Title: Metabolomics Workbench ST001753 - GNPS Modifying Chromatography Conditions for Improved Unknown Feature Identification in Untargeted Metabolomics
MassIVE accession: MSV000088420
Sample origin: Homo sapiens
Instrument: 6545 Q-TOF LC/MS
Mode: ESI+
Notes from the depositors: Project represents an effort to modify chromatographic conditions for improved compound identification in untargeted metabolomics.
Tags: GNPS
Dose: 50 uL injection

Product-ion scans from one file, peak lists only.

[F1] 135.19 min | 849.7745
- 550.491: 1000
- 576.506: 613
- 549.487: 513
- 578.522: 493
- 849.773: 353
- 575.503: 276
- 577.517: 257
- 604.538: 223
- 551.493: 71
- 603.534: 69
- 579.524: 34
- 832.744: 30
- 95.085: 23

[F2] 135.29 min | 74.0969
- 46.066: 1000
- 44.050: 331
- 74.096: 187
- 45.058: 35

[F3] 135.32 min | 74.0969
- 46.066: 1000
- 44.050: 266
- 74.097: 210
- 45.057: 22

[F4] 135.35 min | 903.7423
- 903.739: 1000
- 74.097: 135
- 623.502: 12
- 46.066: 9
- 621.484: 7
- 647.505: 5
- 100.108: 5

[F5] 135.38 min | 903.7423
- 903.740: 1000
- 74.096: 140
- 46.066: 8
- 163.149: 7
- 743.551: 6
- 95.086: 6
- 623.502: 5

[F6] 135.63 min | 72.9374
- 55.935: 1000
- 72.937: 749
- 45.034: 278
- 44.050: 160
- 43.019: 82

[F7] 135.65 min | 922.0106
- 922.009: 1000
- 577.518: 301
- 623.502: 69
- 649.519: 52
- 905.756: 35
- 311.237: 34
- 853.727: 24
- 313.275: 17
- 227.181: 15
- 293.224: 13
- 81.069: 12
- 161.132: 11
- 339.287: 9
- 121.103: 8
- 601.519: 8
- 267.210: 7
- 163.148: 7
- 854.720: 6
- 91.093: 6
- 135.117: 6

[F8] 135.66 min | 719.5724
- 719.572: 1000
- 351.228: 113
- 42.035: 8
- 123.116: 7
- 91.053: 6

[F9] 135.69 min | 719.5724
- 719.573: 1000
- 351.229: 114
- 352.234: 13
- 107.086: 6
- 313.267: 5

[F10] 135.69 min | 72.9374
- 55.934: 1000
- 72.937: 917
- 45.034: 225
- 44.050: 164

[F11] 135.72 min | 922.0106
- 922.010: 1000
- 577.518: 287
- 649.518: 55
- 623.503: 53
- 311.237: 44
- 905.756: 34
- 293.228: 16
- 90.093: 11
- 121.100: 10
- 91.053: 8
- 853.720: 8
- 677.977: 7
- 789.992: 7
- 339.286: 7
- 227.178: 7
- 241.158: 6
- 239.241: 6
- 68.970: 6
- 313.272: 6

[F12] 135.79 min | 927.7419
- 927.739: 1000
- 46.065: 323
- 599.495: 11
- 47.068: 11
- 91.053: 8

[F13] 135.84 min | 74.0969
- 46.065: 1000
- 44.050: 264
- 74.097: 228
- 45.057: 31

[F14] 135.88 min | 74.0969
- 46.066: 1000
- 44.050: 313
- 74.097: 220
- 45.058: 44

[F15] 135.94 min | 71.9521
- 44.050: 1000
- 71.952: 432
- 55.934: 55
- 55.958: 54
- 43.043: 50
- 42.033: 47
- 53.038: 35
- 55.055: 25
- 57.058: 21

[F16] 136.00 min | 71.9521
- 44.050: 1000
- 71.952: 979
- 42.034: 167
- 56.049: 78
- 55.934: 63
- 44.086: 29
- 43.019: 28

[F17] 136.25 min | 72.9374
- 72.937: 1000
- 55.935: 651
- 45.034: 123
- 44.050: 53
- 41.039: 17
- 53.039: 13

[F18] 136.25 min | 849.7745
- 576.505: 1000
- 550.490: 606
- 575.503: 489
- 578.521: 457
- 849.771: 410
- 549.486: 334
- 577.516: 302
- 552.505: 296
- 551.501: 234
- 604.539: 85
- 603.532: 34
- 832.746: 32
- 263.238: 28
- 553.508: 26
- 548.474: 23
- 264.242: 22
- 313.274: 20

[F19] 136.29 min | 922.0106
- 922.009: 1000
- 577.519: 227
- 623.504: 58
- 311.236: 44
- 649.516: 30
- 293.224: 20
- 905.766: 15
- 853.724: 9
- 163.144: 9
- 313.271: 8
- 237.161: 7
- 854.725: 7
- 121.102: 7
- 93.070: 7
- 121.066: 7
- 90.090: 6
- 227.181: 6
- 119.086: 6
- 189.130: 6
- 105.069: 6
- 283.201: 6
- 789.996: 6

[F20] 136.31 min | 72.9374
- 72.937: 1000
- 55.934: 954
- 45.033: 234
- 45.014: 56
- 46.065: 51
- 43.019: 37
- 44.049: 34
- 45.052: 34

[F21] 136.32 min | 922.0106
- 922.008: 1000
- 577.518: 218
- 311.236: 46
- 649.518: 44
- 623.502: 38
- 293.227: 27
- 905.760: 27
- 853.720: 12
- 109.102: 12
- 119.083: 11
- 183.112: 8
- 46.066: 7
- 107.087: 7
- 175.146: 6
- 229.159: 6
- 95.085: 6
- 259.241: 6
- 339.290: 6
- 209.134: 6
- 79.053: 5
- 90.090: 5
- 173.129: 5

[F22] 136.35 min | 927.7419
- 927.738: 1000
- 46.066: 202
- 351.227: 9
- 577.523: 8
- 83.085: 7
- 645.479: 7
- 265.249: 6
- 55.054: 5

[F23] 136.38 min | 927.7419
- 927.738: 1000
- 46.066: 166
- 57.070: 12
- 599.507: 9
- 772.748: 8
- 47.061: 8
- 60.081: 8
- 599.534: 7
- 645.481: 7
- 47.069: 7
- 671.483: 7
- 623.503: 6
- 601.500: 6
- 581.517: 5
- 351.222: 5
- 121.098: 5

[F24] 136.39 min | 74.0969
- 46.066: 1000
- 44.050: 290
- 74.097: 194
- 45.057: 78

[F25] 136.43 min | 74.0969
- 46.066: 1000
- 44.050: 337
- 74.097: 178
- 45.058: 70
- 42.034: 23
- 56.935: 20

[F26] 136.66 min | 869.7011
- 869.701: 1000
- 776.587: 12
- 137.133: 9
- 709.228: 8
- 756.778: 5

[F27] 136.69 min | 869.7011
- 869.699: 1000
- 86.104: 11
- 655.744: 10
- 323.827: 10
- 319.220: 9
- 773.816: 8
- 555.258: 7
- 766.522: 7
- 672.561: 5

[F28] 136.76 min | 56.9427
- 55.935: 1000
- 56.941: 198
- 56.965: 142
- 56.049: 78
- 57.051: 11
- 55.978: 7
- 56.022: 7

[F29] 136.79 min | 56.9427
- 56.942: 1000
- 41.038: 95

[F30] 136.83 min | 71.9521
- 71.952: 1000
- 44.050: 606
- 55.957: 89
- 42.034: 65
- 55.935: 55
- 56.049: 35

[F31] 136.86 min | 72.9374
- 72.937: 1000
- 55.935: 914
- 45.034: 228
- 43.018: 91
- 44.049: 89
- 41.039: 45
- 44.013: 34
- 46.064: 30
- 45.053: 29

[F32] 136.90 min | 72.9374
- 72.937: 1000
- 55.935: 840
- 45.035: 152
- 44.051: 40
- 53.040: 21

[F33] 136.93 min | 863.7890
- 863.786: 1000
- 575.503: 49
- 595.638: 38
- 576.504: 36
- 69.069: 36
- 780.051: 31
- 552.500: 28
- 582.783: 24
- 573.476: 23
- 469.465: 21
- 191.176: 20
- 639.921: 20
- 809.639: 19
- 660.048: 17
- 832.395: 14
- 845.613: 13
- 359.166: 13
- 581.844: 12
- 857.987: 12
- 197.148: 10
- 229.197: 9
- 719.601: 8

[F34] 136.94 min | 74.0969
- 46.066: 1000
- 44.050: 365
- 74.097: 227
- 45.058: 28

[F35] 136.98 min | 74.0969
- 46.066: 1000
- 44.050: 386
- 74.097: 206
- 45.058: 87
- 58.065: 26

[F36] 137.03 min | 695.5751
- 695.574: 1000
- 327.229: 113
- 328.234: 8
- 369.350: 7

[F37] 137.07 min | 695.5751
- 695.573: 1000
- 327.229: 129
- 328.232: 8
- 369.353: 7

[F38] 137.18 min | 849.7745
- 576.506: 1000
- 552.507: 511
- 575.503: 415
- 849.773: 275
- 551.502: 266
- 577.510: 91
- 263.237: 37
- 550.490: 37
- 553.510: 35
- 578.521: 31
- 95.086: 24
- 264.240: 24
- 313.273: 24
- 548.475: 24
- 604.536: 23
- 549.487: 20

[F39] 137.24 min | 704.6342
- 369.349: 1000
- 704.638: 166
- 111.117: 98
- 101.113: 88
- 451.761: 83
- 161.133: 58
- 247.240: 57
- 554.971: 43
- 610.590: 42
- 184.075: 41
- 557.680: 39
- 286.801: 36
- 475.063: 34
- 257.228: 33
- 205.192: 32
- 71.082: 31
- 286.312: 31
- 477.342: 30
- 663.365: 28
- 664.941: 27
- 100.111: 26
- 672.018: 22

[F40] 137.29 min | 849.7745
- 576.507: 1000
- 552.507: 559
- 575.503: 417
- 849.772: 305
- 551.502: 276
- 577.511: 89
- 550.490: 49
- 263.236: 49
- 553.510: 42
- 578.522: 40
- 604.537: 32
- 548.473: 25
- 549.487: 24
- 95.086: 21

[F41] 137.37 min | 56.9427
- 56.942: 1000
- 41.027: 163
- 54.938: 105

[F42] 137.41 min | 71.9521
- 71.952: 1000
- 44.050: 781
- 42.034: 152
- 56.049: 109
- 55.957: 92
- 55.934: 90
- 43.455: 73
- 57.057: 61

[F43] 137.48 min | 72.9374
- 72.937: 1000
- 55.935: 791
- 44.049: 171
- 45.034: 133
- 41.039: 88
- 45.052: 43
- 44.996: 25
- 42.035: 18

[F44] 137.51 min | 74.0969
- 46.066: 1000
- 44.050: 322
- 74.096: 252
- 45.058: 82
- 42.035: 21

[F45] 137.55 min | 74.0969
- 46.066: 1000
- 44.050: 417
- 74.097: 249
- 45.057: 31

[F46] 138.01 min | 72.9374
- 55.935: 1000
- 72.937: 913
- 45.034: 198
- 41.039: 93
- 44.050: 55
- 45.053: 26
- 44.013: 21

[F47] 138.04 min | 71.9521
- 71.952: 1000
- 44.050: 423
- 55.957: 144
- 42.035: 69
- 57.059: 63
- 55.934: 35
- 56.049: 22
- 55.120: 19
- 40.270: 15

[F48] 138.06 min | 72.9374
- 72.937: 1000
- 55.935: 759
- 45.034: 141
- 44.050: 114
- 41.039: 31
- 43.018: 17
- 70.065: 16

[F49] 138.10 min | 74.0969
- 46.066: 1000
- 44.050: 323
- 74.096: 271
- 45.057: 66
- 58.066: 24
- 56.934: 23

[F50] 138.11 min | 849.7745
- 576.505: 1000
- 552.506: 634
- 575.504: 373
- 551.501: 366
- 849.773: 364
- 550.490: 250
- 578.520: 173
- 577.516: 120
- 549.487: 109
- 604.536: 95
- 264.240: 52
- 603.537: 51
- 245.225: 46
- 263.235: 45
- 95.085: 29
- 548.477: 29
- 67.055: 26
- 547.474: 24
- 313.274: 23
- 57.070: 22

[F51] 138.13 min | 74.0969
- 46.066: 1000
- 44.050: 408
- 74.096: 155
- 45.058: 47

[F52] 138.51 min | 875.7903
- 576.505: 1000
- 604.538: 589
- 575.501: 452
- 875.787: 334
- 603.533: 221
- 46.066: 91
- 577.511: 90
- 858.765: 48
- 602.520: 41
- 605.537: 36
- 601.513: 29
- 265.253: 28
- 578.524: 21

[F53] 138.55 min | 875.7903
- 576.506: 1000
- 604.537: 600
- 575.502: 554
- 875.785: 350
- 603.534: 211
- 577.508: 112
- 46.065: 79
- 858.758: 56
- 605.537: 44
- 265.252: 30
- 578.514: 28
- 95.085: 24
- 67.054: 23
- 81.070: 22
- 339.292: 20

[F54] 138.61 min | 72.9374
- 72.937: 1000
- 55.935: 699
- 45.034: 102
- 44.050: 77
- 41.038: 24
- 70.065: 21
- 43.018: 18

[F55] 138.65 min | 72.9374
- 72.937: 1000
- 55.935: 900
- 45.035: 160
- 45.053: 52
- 44.050: 39

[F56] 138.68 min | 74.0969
- 46.066: 1000
- 44.050: 307
- 74.097: 243
- 45.058: 40

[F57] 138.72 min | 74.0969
- 46.066: 1000
- 44.050: 241
- 74.097: 200
- 45.058: 23

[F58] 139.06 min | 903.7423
- 903.740: 1000
- 46.066: 221
- 47.069: 10
- 599.499: 9
- 647.499: 7
- 621.475: 6

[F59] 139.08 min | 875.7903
- 576.506: 1000
- 604.537: 573
- 575.503: 488
- 875.788: 382
- 603.533: 219
- 577.511: 85
- 858.763: 64
- 602.522: 46
- 46.065: 37
- 605.542: 32
- 578.522: 27

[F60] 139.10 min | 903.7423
- 903.740: 1000
- 46.065: 231
- 599.501: 11
- 47.069: 7
- 647.498: 7
- 621.487: 5
